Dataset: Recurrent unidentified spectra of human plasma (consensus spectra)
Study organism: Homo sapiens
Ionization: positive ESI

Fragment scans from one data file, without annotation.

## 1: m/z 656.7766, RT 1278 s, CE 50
<peaks>
162.0741 (I=1.00)
62.0579 (I=0.54)
138.0530 (I=0.53)
124.0138 (I=0.41)
86.0580 (I=0.41)
84.0786 (I=0.39)
127.0370 (I=0.33)
98.9821 (I=0.31)
109.0263 (I=0.29)
144.0634 (I=0.27)
142.0245 (I=0.25)
243.0248 (I=0.25)
70.0630 (I=0.25)
126.0530 (I=0.25)
86.0943 (I=0.22)
110.0579 (I=0.20)
84.0422 (I=0.20)
129.1003 (I=0.19)
225.0143 (I=0.17)
81.0314 (I=0.17)
268.0567 (I=0.16)
184.0715 (I=0.15)
152.0685 (I=0.14)
286.0674 (I=0.14)
98.0578 (I=0.14)
208.0351 (I=0.14)
95.0831 (I=0.11)
96.0421 (I=0.11)
</peaks>

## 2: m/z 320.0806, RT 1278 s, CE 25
<peaks>
253.0746 (I=1.00)
271.0852 (I=0.57)
279.1040 (I=0.14)
276.0906 (I=0.10)
297.1151 (I=0.09)
235.0640 (I=0.07)
254.0782 (I=0.07)
121.1008 (I=0.07)
245.1900 (I=0.06)
95.0851 (I=0.06)
227.0954 (I=0.06)
227.1794 (I=0.05)
193.0315 (I=0.05)
149.1320 (I=0.04)
56.9642 (I=0.04)
135.1164 (I=0.04)
81.0694 (I=0.04)
109.1007 (I=0.04)
147.1164 (I=0.04)
294.1013 (I=0.04)
272.0886 (I=0.04)
107.0849 (I=0.04)
297.0639 (I=0.03)
159.1163 (I=0.03)
76.0388 (I=0.03)
133.1007 (I=0.03)
209.0848 (I=0.03)
161.1322 (I=0.03)
</peaks>

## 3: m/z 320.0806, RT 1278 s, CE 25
<peaks>
253.0748 (I=1.00)
271.0854 (I=0.61)
255.8822 (I=0.37)
250.8775 (I=0.21)
278.8973 (I=0.20)
279.1042 (I=0.19)
237.9083 (I=0.13)
278.0955 (I=0.12)
297.1148 (I=0.11)
276.0914 (I=0.09)
254.0783 (I=0.08)
273.8918 (I=0.08)
222.0337 (I=0.07)
235.0643 (I=0.06)
151.9919 (I=0.06)
224.8979 (I=0.06)
193.0324 (I=0.06)
245.1899 (I=0.06)
121.1012 (I=0.05)
95.0857 (I=0.05)
227.0957 (I=0.05)
272.0887 (I=0.05)
291.9040 (I=0.04)
219.9194 (I=0.04)
135.1169 (I=0.04)
297.0627 (I=0.04)
56.9649 (I=0.04)
315.0754 (I=0.04)
</peaks>

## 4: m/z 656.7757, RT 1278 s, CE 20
<peaks>
286.0669 (I=1.00)
447.1362 (I=0.77)
448.1187 (I=0.58)
162.0740 (I=0.38)
62.0576 (I=0.27)
575.7492 (I=0.27)
366.1379 (I=0.21)
204.0845 (I=0.19)
268.0566 (I=0.17)
367.1035 (I=0.12)
274.0902 (I=0.11)
243.0247 (I=0.11)
292.1011 (I=0.10)
576.2496 (I=0.10)
609.1885 (I=0.09)
144.0632 (I=0.08)
580.3680 (I=0.08)
430.1098 (I=0.07)
656.7752 (I=0.07)
168.0633 (I=0.07)
287.0701 (I=0.07)
449.1230 (I=0.07)
142.0241 (I=0.06)
571.1291 (I=0.06)
401.2885 (I=0.06)
109.0259 (I=0.05)
184.0712 (I=0.05)
304.0773 (I=0.05)
</peaks>

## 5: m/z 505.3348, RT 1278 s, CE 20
<peaks>
505.3347 (I=1.00)
330.2063 (I=0.03)
184.0734 (I=0.01)
104.1072 (I=0.01)
</peaks>

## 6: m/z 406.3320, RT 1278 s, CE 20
<peaks>
406.3308 (I=1.00)
184.0735 (I=0.16)
389.1935 (I=0.12)
104.1072 (I=0.08)
388.2122 (I=0.08)
344.1916 (I=0.06)
345.2043 (I=0.06)
365.1626 (I=0.05)
359.2188 (I=0.04)
99.0440 (I=0.04)
388.1822 (I=0.03)
277.2158 (I=0.03)
95.0855 (I=0.03)
293.1382 (I=0.03)
267.2103 (I=0.03)
155.0101 (I=0.03)
346.2732 (I=0.02)
319.1146 (I=0.02)
370.1995 (I=0.02)
383.1739 (I=0.02)
179.1428 (I=0.02)
366.1475 (I=0.02)
81.0699 (I=0.02)
67.0543 (I=0.02)
271.2265 (I=0.02)
327.1928 (I=0.02)
221.1159 (I=0.02)
131.0855 (I=0.02)
</peaks>

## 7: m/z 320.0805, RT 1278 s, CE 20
<peaks>
253.0743 (I=1.00)
271.0851 (I=0.63)
279.1039 (I=0.35)
297.1150 (I=0.28)
245.1898 (I=0.19)
315.0751 (I=0.15)
297.0639 (I=0.15)
276.0906 (I=0.11)
121.1003 (I=0.08)
227.1793 (I=0.07)
193.0311 (I=0.07)
95.0846 (I=0.07)
235.0637 (I=0.07)
149.1317 (I=0.06)
254.0777 (I=0.06)
244.1772 (I=0.06)
301.2163 (I=0.06)
135.1159 (I=0.06)
278.0951 (I=0.05)
109.1003 (I=0.05)
294.1014 (I=0.05)
133.1004 (I=0.05)
301.1784 (I=0.04)
255.8743 (I=0.04)
81.0688 (I=0.04)
272.0887 (I=0.04)
76.0382 (I=0.04)
147.1161 (I=0.04)
</peaks>

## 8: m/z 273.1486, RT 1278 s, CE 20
<peaks>
253.1369 (I=1.00)
273.1481 (I=0.71)
244.1315 (I=0.56)
264.1431 (I=0.48)
262.1423 (I=0.37)
255.1377 (I=0.35)
255.2105 (I=0.28)
188.0704 (I=0.20)
81.0700 (I=0.16)
196.1123 (I=0.13)
76.0393 (I=0.11)
95.0854 (I=0.10)
255.1742 (I=0.09)
109.1011 (I=0.08)
107.0855 (I=0.08)
57.0699 (I=0.08)
71.0855 (I=0.07)
159.1168 (I=0.07)
86.0964 (I=0.06)
105.0697 (I=0.06)
121.1009 (I=0.06)
161.1324 (I=0.06)
147.1167 (I=0.06)
232.0052 (I=0.05)
235.1265 (I=0.05)
167.0340 (I=0.05)
213.1634 (I=0.05)
227.1180 (I=0.04)
</peaks>

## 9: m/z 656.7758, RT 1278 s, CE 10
<peaks>
656.7754 (I=1.00)
448.1204 (I=0.08)
575.7485 (I=0.07)
576.2509 (I=0.04)
286.0666 (I=0.02)
366.1379 (I=0.02)
</peaks>

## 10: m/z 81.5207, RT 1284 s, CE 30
<peaks>
56.9649 (I=1.00)
54.0339 (I=0.31)
79.0544 (I=0.13)
53.0387 (I=0.12)
67.0417 (I=0.05)
55.0543 (I=0.04)
65.0386 (I=0.02)
79.0179 (I=0.01)
</peaks>

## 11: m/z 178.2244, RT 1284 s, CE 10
<peaks>
137.9874 (I=1.00)
155.9747 (I=0.65)
114.9715 (I=0.35)
169.9772 (I=0.06)
119.0854 (I=0.05)
161.1324 (I=0.05)
137.9641 (I=0.04)
121.1011 (I=0.04)
137.0960 (I=0.04)
133.1011 (I=0.03)
96.9611 (I=0.03)
135.1167 (I=0.02)
161.0960 (I=0.02)
95.0854 (I=0.02)
146.9612 (I=0.02)
150.0267 (I=0.02)
150.0912 (I=0.02)
137.0707 (I=0.02)
128.9507 (I=0.02)
172.9522 (I=0.01)
151.1117 (I=0.01)
107.0855 (I=0.01)
127.9798 (I=0.01)
136.0756 (I=0.01)
</peaks>

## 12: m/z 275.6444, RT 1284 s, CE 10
<peaks>
210.9504 (I=1.00)
233.9664 (I=0.94)
211.9839 (I=0.80)
229.9945 (I=0.73)
240.0992 (I=0.66)
235.0002 (I=0.61)
228.9607 (I=0.57)
212.0592 (I=0.43)
257.1896 (I=0.36)
247.1324 (I=0.33)
253.0746 (I=0.33)
253.0107 (I=0.32)
234.0202 (I=0.27)
104.1064 (I=0.27)
251.9767 (I=0.26)
194.0484 (I=0.20)
257.1533 (I=0.17)
218.1567 (I=0.14)
253.1107 (I=0.12)
184.0731 (I=0.11)
252.0312 (I=0.10)
252.8725 (I=0.09)
255.2091 (I=0.09)
257.2264 (I=0.08)
211.0273 (I=0.08)
81.0694 (I=0.08)
95.0850 (I=0.08)
271.0851 (I=0.08)
</peaks>

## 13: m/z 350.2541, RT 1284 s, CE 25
<peaks>
171.1199 (I=1.00)
133.1042 (I=0.18)
143.0886 (I=0.17)
135.0835 (I=0.07)
218.1570 (I=0.07)
56.0494 (I=0.05)
350.2537 (I=0.05)
115.0936 (I=0.05)
156.1202 (I=0.05)
172.1227 (I=0.05)
144.1202 (I=0.03)
109.0315 (I=0.02)
105.0730 (I=0.01)
309.1475 (I=0.01)
268.0392 (I=0.01)
</peaks>

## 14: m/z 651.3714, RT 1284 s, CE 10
<peaks>
651.3712 (I=1.00)
475.3387 (I=0.03)
</peaks>

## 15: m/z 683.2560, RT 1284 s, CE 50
<peaks>
269.0923 (I=1.00)
84.0812 (I=0.98)
188.0708 (I=0.85)
86.0968 (I=0.81)
229.0974 (I=0.80)
172.0760 (I=0.76)
70.0655 (I=0.76)
187.0869 (I=0.75)
271.1079 (I=0.75)
162.0916 (I=0.75)
215.0817 (I=0.74)
190.0865 (I=0.68)
243.1129 (I=0.68)
148.0760 (I=0.67)
136.0760 (I=0.65)
241.0974 (I=0.55)
189.1026 (I=0.54)
84.0448 (I=0.51)
199.0868 (I=0.51)
146.0604 (I=0.50)
129.1025 (I=0.50)
162.0552 (I=0.47)
160.0760 (I=0.46)
231.1130 (I=0.44)
313.1186 (I=0.43)
120.0811 (I=0.40)
257.0924 (I=0.38)
174.0916 (I=0.30)
</peaks>

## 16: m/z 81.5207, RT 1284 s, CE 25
<peaks>
56.9649 (I=1.00)
54.0339 (I=0.27)
79.0544 (I=0.15)
53.0387 (I=0.11)
55.0543 (I=0.05)
67.0417 (I=0.04)
79.0179 (I=0.03)
74.9753 (I=0.02)
65.0386 (I=0.01)
</peaks>

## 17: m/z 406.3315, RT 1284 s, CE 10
<peaks>
406.3313 (I=1.00)
184.0733 (I=0.02)
389.1936 (I=0.01)
347.1828 (I=0.01)
104.1070 (I=0.01)
</peaks>

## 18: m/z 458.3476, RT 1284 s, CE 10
<peaks>
458.3475 (I=1.00)
</peaks>

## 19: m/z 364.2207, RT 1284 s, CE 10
<peaks>
364.2206 (I=1.00)
324.1215 (I=0.01)
</peaks>

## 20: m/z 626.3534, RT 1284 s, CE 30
<peaks>
414.3000 (I=1.00)
184.0733 (I=0.46)
339.2681 (I=0.24)
86.0965 (I=0.22)
70.0652 (I=0.21)
129.1022 (I=0.20)
84.0808 (I=0.18)
136.0757 (I=0.16)
415.3034 (I=0.14)
120.0807 (I=0.13)
321.2577 (I=0.11)
72.0808 (I=0.10)
84.0445 (I=0.09)
110.0713 (I=0.08)
76.0394 (I=0.06)
185.0769 (I=0.06)
102.0550 (I=0.06)
147.0765 (I=0.06)
101.0710 (I=0.06)
251.1026 (I=0.06)
215.1794 (I=0.05)
158.0811 (I=0.04)
231.0972 (I=0.04)
130.0498 (I=0.04)
223.1079 (I=0.04)
240.0979 (I=0.04)
219.1490 (I=0.04)
112.0868 (I=0.03)
</peaks>

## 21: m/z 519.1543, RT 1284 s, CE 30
<peaks>
253.0747 (I=1.00)
271.0853 (I=0.25)
235.0641 (I=0.22)
297.0645 (I=0.18)
276.0908 (I=0.10)
315.0751 (I=0.07)
254.0781 (I=0.06)
343.1880 (I=0.06)
184.0734 (I=0.05)
431.1739 (I=0.04)
279.0539 (I=0.03)
320.0809 (I=0.02)
104.1072 (I=0.02)
294.1014 (I=0.02)
272.0883 (I=0.02)
413.1635 (I=0.01)
298.0684 (I=0.01)
236.0672 (I=0.01)
</peaks>

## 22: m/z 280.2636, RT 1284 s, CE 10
<peaks>
280.2634 (I=1.00)
215.9267 (I=0.02)
257.1059 (I=0.01)
233.9375 (I=0.01)
257.0358 (I=0.01)
275.1160 (I=0.01)
234.0197 (I=0.01)
238.9428 (I=0.01)
256.9534 (I=0.01)
239.9050 (I=0.01)
</peaks>

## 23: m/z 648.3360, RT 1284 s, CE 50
<peaks>
472.3031 (I=1.00)
70.0650 (I=0.89)
86.0964 (I=0.89)
184.0731 (I=0.83)
120.0806 (I=0.74)
84.0807 (I=0.70)
397.2706 (I=0.40)
129.1021 (I=0.38)
110.0712 (I=0.35)
84.0443 (I=0.31)
72.0807 (I=0.29)
454.2920 (I=0.26)
124.9996 (I=0.26)
136.0756 (I=0.25)
85.0283 (I=0.20)
217.0318 (I=0.20)
473.3060 (I=0.18)
98.0212 (I=0.17)
199.0211 (I=0.16)
81.0697 (I=0.15)
74.0600 (I=0.15)
162.9999 (I=0.14)
91.0540 (I=0.14)
95.0853 (I=0.12)
269.0922 (I=0.12)
60.0806 (I=0.11)
121.0838 (I=0.10)
104.1067 (I=0.10)
</peaks>

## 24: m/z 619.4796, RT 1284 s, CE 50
<peaks>
100.1094 (I=1.00)
266.2460 (I=0.94)
182.1517 (I=0.43)
210.1467 (I=0.35)
209.1628 (I=0.28)
184.0711 (I=0.25)
83.0829 (I=0.20)
86.0937 (I=0.20)
95.0829 (I=0.20)
81.0672 (I=0.19)
392.3259 (I=0.15)
231.2085 (I=0.13)
128.0681 (I=0.13)
375.2989 (I=0.13)
149.1301 (I=0.13)
147.1145 (I=0.13)
55.0514 (I=0.12)
84.0781 (I=0.12)
348.2881 (I=0.12)
67.0514 (I=0.11)
226.1894 (I=0.11)
70.0624 (I=0.11)
283.2729 (I=0.10)
107.0829 (I=0.10)
109.0985 (I=0.10)
104.1043 (I=0.10)
161.1300 (I=0.10)
121.0984 (I=0.10)
</peaks>

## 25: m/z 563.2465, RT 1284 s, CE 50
<peaks>
387.2147 (I=1.00)
165.0909 (I=0.92)
203.1067 (I=0.52)
184.0734 (I=0.46)
86.0964 (I=0.39)
84.0807 (I=0.31)
70.0651 (I=0.22)
104.1069 (I=0.20)
81.0698 (I=0.20)
388.2182 (I=0.18)
95.0854 (I=0.17)
177.0908 (I=0.13)
107.0854 (I=0.13)
124.9996 (I=0.13)
217.1223 (I=0.13)
93.0697 (I=0.12)
159.1167 (I=0.11)
84.0443 (I=0.11)
369.2042 (I=0.11)
67.0541 (I=0.11)
69.0698 (I=0.11)
205.1223 (I=0.10)
121.1010 (I=0.10)
136.0756 (I=0.10)
129.1020 (I=0.10)
135.1166 (I=0.09)
149.0960 (I=0.09)
329.2110 (I=0.08)
</peaks>

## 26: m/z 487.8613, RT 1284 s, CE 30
<peaks>
162.0763 (I=1.00)
286.0687 (I=0.87)
62.0603 (I=0.49)
465.2165 (I=0.47)
268.0584 (I=0.38)
144.0656 (I=0.36)
109.0285 (I=0.29)
243.0265 (I=0.25)
447.1371 (I=0.24)
470.2573 (I=0.22)
265.2523 (I=0.22)
142.0267 (I=0.19)
124.0160 (I=0.19)
86.0601 (I=0.17)
127.0390 (I=0.17)
217.0317 (I=0.16)
483.2258 (I=0.16)
250.0471 (I=0.15)
404.0942 (I=0.13)
184.0365 (I=0.12)
57.0699 (I=0.12)
126.0547 (I=0.12)
71.0856 (I=0.12)
311.2344 (I=0.12)
135.1166 (I=0.11)
95.0855 (I=0.11)
96.0444 (I=0.11)
184.0730 (I=0.10)
</peaks>

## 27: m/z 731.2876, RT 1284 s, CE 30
<peaks>
184.0720 (I=1.00)
286.0675 (I=0.11)
162.0747 (I=0.09)
62.0586 (I=0.06)
84.0794 (I=0.05)
129.1008 (I=0.04)
86.0950 (I=0.04)
144.0642 (I=0.04)
268.0571 (I=0.04)
447.1366 (I=0.03)
185.0754 (I=0.03)
142.0249 (I=0.03)
243.0251 (I=0.03)
528.0870 (I=0.03)
70.0636 (I=0.02)
571.1309 (I=0.02)
104.1055 (I=0.02)
126.0534 (I=0.02)
72.0794 (I=0.02)
86.0584 (I=0.01)
120.0794 (I=0.01)
404.0946 (I=0.01)
250.0469 (I=0.01)
110.0699 (I=0.01)
184.0357 (I=0.01)
346.0891 (I=0.01)
124.0143 (I=0.01)
109.0269 (I=0.01)
</peaks>

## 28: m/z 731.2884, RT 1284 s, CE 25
<peaks>
184.0711 (I=1.00)
286.0667 (I=0.96)
162.0738 (I=0.81)
447.1359 (I=0.38)
62.0575 (I=0.34)
571.1294 (I=0.30)
144.0632 (I=0.28)
268.0562 (I=0.27)
509.1324 (I=0.18)
142.0239 (I=0.17)
528.0866 (I=0.17)
243.0245 (I=0.12)
689.1567 (I=0.11)
404.0930 (I=0.09)
488.1127 (I=0.09)
265.2505 (I=0.08)
126.0525 (I=0.08)
250.0453 (I=0.08)
184.0349 (I=0.07)
185.0747 (I=0.07)
466.0897 (I=0.06)
287.0703 (I=0.06)
124.0133 (I=0.06)
572.1317 (I=0.06)
346.0874 (I=0.05)
109.0260 (I=0.05)
367.1028 (I=0.05)
208.0351 (I=0.05)
</peaks>

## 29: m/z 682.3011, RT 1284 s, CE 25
<peaks>
470.2481 (I=1.00)
488.2620 (I=0.66)
548.2831 (I=0.58)
506.2756 (I=0.53)
489.2665 (I=0.37)
476.2570 (I=0.34)
458.2486 (I=0.31)
471.2515 (I=0.29)
506.2390 (I=0.29)
452.2359 (I=0.25)
530.2689 (I=0.22)
507.2768 (I=0.20)
195.0647 (I=0.20)
456.2328 (I=0.18)
488.2282 (I=0.18)
549.2838 (I=0.17)
524.2510 (I=0.17)
474.2417 (I=0.15)
184.0732 (I=0.15)
444.2395 (I=0.14)
665.2974 (I=0.13)
86.0962 (I=0.13)
579.2980 (I=0.12)
104.1069 (I=0.11)
566.2899 (I=0.10)
331.2602 (I=0.10)
561.2878 (I=0.10)
462.2493 (I=0.09)
</peaks>

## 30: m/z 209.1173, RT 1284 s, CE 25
<peaks>
84.9594 (I=1.00)
102.9701 (I=0.27)
209.1174 (I=0.22)
153.0545 (I=0.17)
120.9806 (I=0.14)
143.9966 (I=0.13)
139.0388 (I=0.10)
125.9861 (I=0.09)
135.0439 (I=0.05)
57.0695 (I=0.04)
85.9627 (I=0.03)
162.0073 (I=0.02)
138.9912 (I=0.02)
153.1022 (I=0.02)
167.0126 (I=0.02)
56.9644 (I=0.01)
145.0000 (I=0.01)
117.9592 (I=0.01)
70.0649 (I=0.01)
135.1168 (I=0.01)
</peaks>
